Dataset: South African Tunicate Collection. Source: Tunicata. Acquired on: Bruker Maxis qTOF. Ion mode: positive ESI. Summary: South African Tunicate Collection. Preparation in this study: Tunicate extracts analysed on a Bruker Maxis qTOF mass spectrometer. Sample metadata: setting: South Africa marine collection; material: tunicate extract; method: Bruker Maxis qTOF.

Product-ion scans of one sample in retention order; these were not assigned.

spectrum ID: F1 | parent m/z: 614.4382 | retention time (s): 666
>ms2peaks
- (372.1814 | 2)
- (390.1889 | 15)
- (391.1932 | 4)
- (428.2430 | 3)
- (446.2504 | 2)
- (502.3144 | 30)
- (503.3191 | 17)
- (504.3243 | 2)
- (558.3765 | 2)
- (614.4401 | 100)
//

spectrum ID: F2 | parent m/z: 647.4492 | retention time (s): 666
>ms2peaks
- (311.0647 | 2)
- (337.1070 | 3)
- (423.1994 | 7)
- (424.1963 | 3)
- (518.3140 | 2)
- (535.3259 | 13)
- (536.3277 | 7)
- (537.3234 | 4)
- (645.4861 | 4)
- (647.4503 | 100)
//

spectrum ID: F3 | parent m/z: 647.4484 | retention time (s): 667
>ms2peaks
- (337.1079 | 8)
- (405.1865 | 7)
- (423.2016 | 9)
- (424.2065 | 4)
- (517.3120 | 4)
- (535.3219 | 19)
- (536.3297 | 10)
- (537.3271 | 3)
- (645.4808 | 4)
- (647.4480 | 100)
//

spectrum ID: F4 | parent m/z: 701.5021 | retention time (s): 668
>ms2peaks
- (200.1413 | 12)
- (274.1484 | 10)
- (275.1540 | 13)
- (375.1881 | 9)
- (459.3188 | 25)
- (460.3037 | 14)
- (589.3690 | 11)
- (590.3773 | 10)
- (640.4528 | 14)
- (701.5048 | 100)
//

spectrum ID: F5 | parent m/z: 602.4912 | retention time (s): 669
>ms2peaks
- (156.0824 | 23)
- (245.0878 | 24)
- (333.3209 | 23)
- (391.2101 | 26)
- (415.3109 | 23)
- (581.5790 | 77)
- (582.5810 | 50)
- (599.4233 | 24)
- (599.5867 | 100)
- (600.5844 | 58)
//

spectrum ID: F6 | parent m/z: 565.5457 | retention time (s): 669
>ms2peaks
- (105.0723 | 6)
- (173.0767 | 9)
- (183.2119 | 7)
- (208.2059 | 7)
- (245.1951 | 7)
- (310.3058 | 9)
- (562.5167 | 11)
- (563.3963 | 7)
- (563.5272 | 10)
- (565.5472 | 100)
//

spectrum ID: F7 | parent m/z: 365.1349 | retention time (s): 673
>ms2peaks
- (171.1147 | 15)
- (181.1050 | 12)
- (183.1156 | 20)
- (195.1175 | 12)
- (197.1351 | 24)
- (225.1631 | 16)
- (251.1827 | 15)
- (363.1596 | 13)
- (363.3193 | 13)
- (365.1355 | 100)
//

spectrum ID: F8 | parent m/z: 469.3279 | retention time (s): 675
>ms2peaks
- (233.1904 | 4)
- (452.3139 | 5)
- (466.2878 | 4)
- (466.8091 | 5)
- (467.3636 | 15)
- (469.3285 | 100)
//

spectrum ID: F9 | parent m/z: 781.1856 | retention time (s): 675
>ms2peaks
- (146.9841 | 9)
- (184.0743 | 38)
- (285.0054 | 11)
- (337.1045 | 31)
- (371.0974 | 10)
- (372.1017 | 15)
- (447.1274 | 11)
- (658.4661 | 10)
- (777.5727 | 23)
- (781.1847 | 100)
//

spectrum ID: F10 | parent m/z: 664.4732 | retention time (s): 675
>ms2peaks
- (278.1366 | 24)
- (436.2661 | 13)
- (440.2264 | 22)
- (492.3354 | 11)
- (510.3517 | 15)
- (552.3550 | 16)
- (553.3757 | 9)
- (661.4771 | 20)
- (662.5015 | 51)
- (664.4761 | 100)
//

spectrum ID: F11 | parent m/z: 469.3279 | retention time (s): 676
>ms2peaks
- (467.3813 | 6)
- (469.3288 | 100)
//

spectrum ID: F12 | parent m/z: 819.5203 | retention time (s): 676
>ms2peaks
- (184.0725 | 23)
- (259.0975 | 15)
- (265.1086 | 12)
- (283.1205 | 13)
- (305.1029 | 27)
- (323.1112 | 22)
- (759.5048 | 18)
- (816.5635 | 36)
- (817.5580 | 16)
- (819.5201 | 100)
//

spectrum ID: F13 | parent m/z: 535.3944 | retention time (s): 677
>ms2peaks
- (120.0823 | 33)
- (161.0627 | 36)
- (262.2521 | 57)
- (318.7909 | 43)
- (331.3069 | 41)
- (343.3071 | 44)
- (471.7992 | 35)
- (489.8077 | 39)
- (533.3835 | 98)
- (535.3993 | 100)
//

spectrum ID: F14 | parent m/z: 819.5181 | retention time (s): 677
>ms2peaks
- (184.0733 | 28)
- (259.0944 | 15)
- (283.1201 | 13)
- (305.1021 | 40)
- (323.1140 | 35)
- (759.5040 | 33)
- (761.5122 | 14)
- (816.5600 | 28)
- (817.5605 | 22)
- (819.5209 | 100)
//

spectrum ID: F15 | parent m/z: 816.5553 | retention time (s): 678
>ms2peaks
- (259.0975 | 26)
- (283.1161 | 18)
- (287.0903 | 19)
- (305.1030 | 44)
- (323.1143 | 43)
- (647.3771 | 21)
- (759.4965 | 42)
- (813.5621 | 42)
- (814.5386 | 24)
- (816.5633 | 100)
//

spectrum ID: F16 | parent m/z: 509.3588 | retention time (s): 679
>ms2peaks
- (112.0443 | 8)
- (142.9503 | 8)
- (171.1189 | 8)
- (285.1098 | 10)
- (343.9886 | 6)
- (453.8081 | 9)
- (469.2707 | 6)
- (469.3317 | 23)
- (485.8081 | 7)
- (509.3583 | 100)
//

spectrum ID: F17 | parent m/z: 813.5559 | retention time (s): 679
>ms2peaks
- (231.1060 | 32)
- (287.0878 | 28)
- (293.1738 | 49)
- (323.1129 | 68)
- (362.1592 | 80)
- (645.4341 | 28)
- (753.5450 | 48)
- (759.4981 | 28)
- (810.5599 | 29)
- (813.5577 | 100)
//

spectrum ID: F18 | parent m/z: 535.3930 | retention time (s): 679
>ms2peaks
- (264.2783 | 43)
- (282.2818 | 86)
- (300.2682 | 39)
- (317.2935 | 77)
- (331.3167 | 100)
- (371.3384 | 44)
- (453.7866 | 40)
- (471.8005 | 61)
- (533.3766 | 51)
- (535.3976 | 89)
//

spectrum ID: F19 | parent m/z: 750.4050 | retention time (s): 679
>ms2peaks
- (184.0728 | 17)
- (257.2264 | 10)
- (574.5211 | 19)
- (575.5241 | 10)
- (709.3798 | 100)
- (710.3811 | 86)
- (711.3820 | 51)
- (712.3799 | 23)
- (736.5746 | 26)
- (747.5243 | 10)
//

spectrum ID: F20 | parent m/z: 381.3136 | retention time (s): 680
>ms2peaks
- (133.1011 | 9)
- (143.0859 | 11)
- (155.0906 | 11)
- (157.1069 | 11)
- (170.1115 | 10)
- (184.1240 | 9)
- (214.1378 | 9)
- (268.1850 | 12)
- (285.2644 | 12)
- (381.3146 | 100)
//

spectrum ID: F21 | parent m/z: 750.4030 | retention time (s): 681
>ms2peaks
- (184.0727 | 18)
- (257.2281 | 16)
- (574.5263 | 19)
- (709.3787 | 100)
- (710.3819 | 45)
- (711.3769 | 38)
- (712.3832 | 18)
- (736.5687 | 10)
- (737.5665 | 10)
- (746.5743 | 9)
//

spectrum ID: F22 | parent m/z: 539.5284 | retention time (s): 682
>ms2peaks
- (274.2514 | 4)
- (302.2710 | 6)
- (317.2960 | 5)
- (331.3141 | 7)
- (332.3104 | 5)
- (344.3207 | 4)
- (345.3249 | 4)
- (371.3475 | 5)
- (537.3762 | 4)
- (539.5306 | 100)
//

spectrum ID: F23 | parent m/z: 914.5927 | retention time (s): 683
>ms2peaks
- (311.1882 | 10)
- (320.1631 | 13)
- (372.1838 | 10)
- (378.1895 | 17)
- (400.1774 | 14)
- (418.1855 | 27)
- (854.5770 | 17)
- (855.5762 | 11)
- (856.5988 | 15)
- (914.5977 | 100)
//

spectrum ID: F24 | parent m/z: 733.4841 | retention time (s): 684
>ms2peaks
- (207.1030 | 6)
- (279.0872 | 15)
- (297.0961 | 9)
- (561.3368 | 11)
- (562.3384 | 5)
- (621.3587 | 8)
- (673.4651 | 16)
- (730.5219 | 7)
- (731.5262 | 6)
- (733.4856 | 100)
//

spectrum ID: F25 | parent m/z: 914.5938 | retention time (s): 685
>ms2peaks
- (372.1835 | 11)
- (390.1901 | 13)
- (400.1770 | 18)
- (418.1877 | 23)
- (776.5750 | 12)
- (854.5794 | 18)
- (855.5731 | 10)
- (856.5951 | 12)
- (857.5956 | 10)
- (914.5923 | 100)
//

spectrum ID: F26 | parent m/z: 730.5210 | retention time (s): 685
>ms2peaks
- (207.1026 | 28)
- (217.0852 | 23)
- (235.0982 | 22)
- (279.0865 | 100)
- (297.0984 | 24)
- (561.3410 | 42)
- (618.3964 | 27)
- (673.4656 | 58)
- (674.4673 | 47)
- (730.5209 | 68)
//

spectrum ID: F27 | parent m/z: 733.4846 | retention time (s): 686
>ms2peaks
- (207.1015 | 7)
- (279.0869 | 26)
- (297.0977 | 8)
- (561.3410 | 10)
- (621.3603 | 5)
- (673.4639 | 17)
- (674.4676 | 7)
- (730.5226 | 13)
- (731.5247 | 8)
- (733.4853 | 100)
//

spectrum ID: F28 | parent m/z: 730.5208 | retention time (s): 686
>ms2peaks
- (233.0816 | 29)
- (261.0758 | 44)
- (279.0870 | 88)
- (297.0963 | 42)
- (449.2107 | 28)
- (561.3404 | 57)
- (618.3999 | 33)
- (673.4647 | 51)
- (674.4708 | 24)
- (730.5209 | 100)
//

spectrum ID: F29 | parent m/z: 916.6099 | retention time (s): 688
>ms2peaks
- (314.1699 | 8)
- (332.1825 | 11)
- (358.1593 | 8)
- (360.1749 | 8)
- (378.1997 | 11)
- (854.5847 | 11)
- (856.5898 | 19)
- (912.6267 | 8)
- (914.5948 | 73)
- (916.6133 | 100)
//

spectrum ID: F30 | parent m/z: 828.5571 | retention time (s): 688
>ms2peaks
- (284.1704 | 8)
- (313.1869 | 11)
- (328.1521 | 12)
- (334.1651 | 19)
- (335.1711 | 16)
- (374.1595 | 13)
- (719.4594 | 9)
- (768.5395 | 13)
- (770.5495 | 16)
- (828.5620 | 100)
//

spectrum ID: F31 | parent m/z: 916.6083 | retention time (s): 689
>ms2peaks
- (321.1320 | 12)
- (332.1898 | 7)
- (360.1809 | 15)
- (378.1901 | 12)
- (379.1954 | 11)
- (418.1767 | 7)
- (856.5835 | 21)
- (912.6541 | 9)
- (914.5995 | 36)
- (916.6106 | 100)
//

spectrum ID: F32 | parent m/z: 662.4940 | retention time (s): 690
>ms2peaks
- (420.3043 | 16)
- (421.3105 | 12)
- (448.3019 | 10)
- (495.2676 | 9)
- (550.3712 | 16)
- (551.3670 | 14)
- (553.3902 | 14)
- (659.4707 | 17)
- (660.3593 | 9)
- (662.4958 | 100)
//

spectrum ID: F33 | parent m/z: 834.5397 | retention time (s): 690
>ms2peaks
- (270.1485 | 21)
- (277.1082 | 19)
- (295.1165 | 34)
- (334.1653 | 22)
- (770.5490 | 18)
- (771.5532 | 18)
- (830.5775 | 63)
- (831.5751 | 100)
- (832.5748 | 55)
- (834.5435 | 59)
//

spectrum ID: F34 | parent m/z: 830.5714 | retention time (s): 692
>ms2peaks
- (277.1063 | 13)
- (295.1194 | 16)
- (306.1712 | 9)
- (334.1659 | 12)
- (658.4255 | 9)
- (768.5330 | 12)
- (770.5569 | 12)
- (771.5529 | 7)
- (828.5583 | 38)
- (830.5746 | 100)
//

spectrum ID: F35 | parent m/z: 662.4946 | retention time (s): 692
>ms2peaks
- (251.8922 | 7)
- (337.1606 | 12)
- (362.2087 | 7)
- (420.3102 | 10)
- (421.3054 | 10)
- (438.2465 | 7)
- (550.3757 | 9)
- (659.4662 | 12)
- (659.6096 | 8)
- (662.5005 | 100)
//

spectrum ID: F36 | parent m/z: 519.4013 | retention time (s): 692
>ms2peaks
- (237.1477 | 7)
- (299.0597 | 4)
- (330.8540 | 4)
- (477.3506 | 5)
- (517.3157 | 9)
- (517.3735 | 20)
- (519.4037 | 100)
//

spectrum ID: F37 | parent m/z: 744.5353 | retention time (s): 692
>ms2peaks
- (184.0754 | 10)
- (348.1392 | 10)
- (460.2695 | 12)
- (630.3925 | 22)
- (632.4092 | 16)
- (633.4171 | 15)
- (684.5165 | 10)
- (709.3867 | 9)
- (742.5253 | 35)
- (744.5374 | 100)
//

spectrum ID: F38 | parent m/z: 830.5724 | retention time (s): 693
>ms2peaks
- (277.1077 | 9)
- (295.1158 | 19)
- (306.1700 | 13)
- (334.1668 | 23)
- (658.4286 | 10)
- (718.4486 | 10)
- (770.5526 | 31)
- (771.5541 | 11)
- (828.5587 | 34)
- (830.5737 | 100)
//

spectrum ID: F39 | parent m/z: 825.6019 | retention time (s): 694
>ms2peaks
- (184.0730 | 80)
- (260.1653 | 54)
- (288.1497 | 51)
- (306.1743 | 82)
- (334.1636 | 100)
- (352.1773 | 43)
- (658.4260 | 59)
- (660.4744 | 37)
- (770.5578 | 83)
- (825.5988 | 66)
//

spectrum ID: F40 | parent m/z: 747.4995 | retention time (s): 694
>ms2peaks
- (205.0866 | 14)
- (233.0819 | 11)
- (251.0930 | 57)
- (252.0950 | 9)
- (269.1026 | 13)
- (575.3575 | 15)
- (635.3754 | 9)
- (687.4811 | 10)
- (744.5373 | 13)
- (747.5013 | 100)
//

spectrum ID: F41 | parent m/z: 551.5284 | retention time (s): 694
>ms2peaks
- (107.0611 | 3)
- (159.0972 | 3)
- (264.2652 | 3)
- (311.2583 | 2)
- (313.1851 | 3)
- (318.7945 | 3)
- (341.2875 | 2)
- (355.3119 | 3)
- (534.5166 | 3)
- (551.5295 | 100)
//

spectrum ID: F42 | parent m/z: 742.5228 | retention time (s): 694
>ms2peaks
- (205.0883 | 24)
- (233.0809 | 26)
- (251.0916 | 79)
- (269.1017 | 25)
- (553.3643 | 14)
- (575.3534 | 15)
- (630.3939 | 16)
- (635.3750 | 15)
- (687.4772 | 37)
- (742.5237 | 100)
//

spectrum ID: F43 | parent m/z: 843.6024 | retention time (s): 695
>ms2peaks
- (214.1535 | 8)
- (217.1051 | 11)
- (245.0799 | 11)
- (478.2910 | 8)
- (518.2902 | 7)
- (709.4827 | 10)
- (731.4762 | 17)
- (783.5803 | 18)
- (784.5880 | 12)
- (843.6054 | 100)
//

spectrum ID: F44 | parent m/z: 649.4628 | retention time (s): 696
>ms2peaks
- (195.0654 | 5)
- (213.0782 | 17)
- (365.1921 | 6)
- (423.1975 | 5)
- (477.3221 | 11)
- (535.3220 | 13)
- (536.3252 | 5)
- (537.3367 | 14)
- (647.4496 | 54)
- (649.4658 | 100)
//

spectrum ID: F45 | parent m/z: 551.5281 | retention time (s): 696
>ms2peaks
- (149.1088 | 3)
- (177.1393 | 3)
- (258.1620 | 2)
- (298.3412 | 3)
- (313.1872 | 3)
- (329.2924 | 3)
- (355.3132 | 6)
- (411.3796 | 4)
- (511.2847 | 3)
- (551.5302 | 100)
//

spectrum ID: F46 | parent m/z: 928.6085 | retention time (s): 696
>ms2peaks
- (326.1756 | 16)
- (344.1898 | 16)
- (354.1745 | 14)
- (390.1935 | 17)
- (756.4682 | 11)
- (868.5853 | 25)
- (869.6293 | 27)
- (870.6133 | 12)
- (926.6591 | 11)
- (928.6133 | 100)
//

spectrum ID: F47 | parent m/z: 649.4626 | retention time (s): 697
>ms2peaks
- (167.0700 | 10)
- (195.0651 | 11)
- (213.0762 | 38)
- (423.1969 | 10)
- (477.3187 | 13)
- (535.3220 | 19)
- (537.3363 | 12)
- (589.4446 | 13)
- (647.4495 | 53)
- (649.4635 | 100)
//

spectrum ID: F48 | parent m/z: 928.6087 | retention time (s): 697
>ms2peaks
- (326.1749 | 18)
- (344.1862 | 12)
- (354.1686 | 13)
- (372.1812 | 14)
- (390.1923 | 11)
- (816.4903 | 6)
- (868.5878 | 14)
- (869.5923 | 8)
- (870.6218 | 6)
- (928.6112 | 100)
//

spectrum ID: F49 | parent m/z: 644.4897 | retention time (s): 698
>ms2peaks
- (211.0609 | 46)
- (213.0785 | 41)
- (311.0763 | 36)
- (391.2818 | 39)
- (423.1990 | 35)
- (424.2032 | 28)
- (535.3243 | 100)
- (641.3484 | 23)
- (642.4708 | 26)
- (644.4863 | 75)
//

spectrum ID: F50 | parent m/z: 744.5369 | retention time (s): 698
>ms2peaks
- (187.0760 | 15)
- (205.0869 | 29)
- (233.0821 | 32)
- (251.0929 | 100)
- (252.0960 | 15)
- (269.1029 | 84)
- (575.3555 | 27)
- (684.5192 | 17)
- (687.4808 | 35)
- (744.5370 | 90)
//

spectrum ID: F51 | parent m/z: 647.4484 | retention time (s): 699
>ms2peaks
- (211.0592 | 10)
- (213.0757 | 6)
- (423.2004 | 7)
- (475.3043 | 6)
- (476.3063 | 6)
- (535.3228 | 17)
- (536.3289 | 6)
- (587.4210 | 5)
- (645.5018 | 8)
- (647.4495 | 100)
//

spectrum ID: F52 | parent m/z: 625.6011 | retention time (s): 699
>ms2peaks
- (309.1323 | 6)
- (357.3297 | 6)
- (359.3417 | 7)
- (360.3521 | 7)
- (607.5929 | 42)
- (608.5242 | 6)
- (608.5963 | 23)
- (609.6023 | 5)
- (623.6176 | 11)
- (625.6031 | 100)
//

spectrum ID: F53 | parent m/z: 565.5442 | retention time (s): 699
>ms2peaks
- (109.0749 | 6)
- (145.1079 | 6)
- (282.2806 | 8)
- (309.3351 | 6)
- (344.3017 | 9)
- (562.3354 | 6)
- (562.4045 | 7)
- (563.3548 | 5)
- (563.4290 | 6)
- (565.5471 | 100)
//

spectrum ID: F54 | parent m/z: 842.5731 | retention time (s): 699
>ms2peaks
- (145.0672 | 8)
- (300.1625 | 7)
- (317.1756 | 7)
- (318.1698 | 9)
- (346.1652 | 29)
- (364.1743 | 10)
- (782.5477 | 19)
- (783.5513 | 12)
- (839.5998 | 9)
- (842.5764 | 100)
//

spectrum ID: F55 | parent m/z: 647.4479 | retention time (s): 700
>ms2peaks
- (211.0601 | 12)
- (363.1783 | 11)
- (423.1949 | 6)
- (474.2993 | 5)
- (475.3068 | 8)
- (476.2971 | 6)
- (535.3232 | 15)
- (587.4255 | 8)
- (645.4902 | 5)
- (647.4493 | 100)
//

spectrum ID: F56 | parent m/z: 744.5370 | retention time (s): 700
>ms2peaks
- (233.0813 | 15)
- (251.0918 | 22)
- (269.1032 | 25)
- (308.1486 | 10)
- (572.3903 | 8)
- (632.4103 | 10)
- (684.5157 | 23)
- (687.4805 | 9)
- (742.5201 | 13)
- (744.5384 | 100)
//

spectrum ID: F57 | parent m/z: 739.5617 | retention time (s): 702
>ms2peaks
- (251.0926 | 90)
- (262.1465 | 64)
- (290.1392 | 75)
- (308.1500 | 100)
- (572.3865 | 62)
- (575.4303 | 97)
- (576.4274 | 61)
- (632.4070 | 83)
- (684.5261 | 51)
- (739.5522 | 98)
//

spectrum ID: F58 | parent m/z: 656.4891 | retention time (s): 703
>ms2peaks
- (151.0770 | 27)
- (179.0718 | 24)
- (225.0764 | 91)
- (377.1909 | 23)
- (437.2145 | 22)
- (467.3361 | 28)
- (544.3632 | 27)
- (546.3781 | 32)
- (549.3419 | 61)
- (656.4865 | 100)
//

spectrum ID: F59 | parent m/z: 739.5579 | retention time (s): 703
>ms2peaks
- (308.1479 | 61)
- (381.2253 | 37)
- (391.2820 | 70)
- (572.3904 | 37)
- (575.4280 | 64)
- (576.4326 | 37)
- (632.4147 | 36)
- (684.5112 | 43)
- (737.4995 | 35)
- (739.5627 | 100)
//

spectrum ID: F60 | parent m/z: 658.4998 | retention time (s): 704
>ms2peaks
- (161.0602 | 15)
- (179.0719 | 19)
- (207.0664 | 32)
- (225.0773 | 100)
- (377.1932 | 24)
- (489.3193 | 25)
- (549.3409 | 41)
- (601.4437 | 36)
- (656.4863 | 26)
- (658.5021 | 47)
//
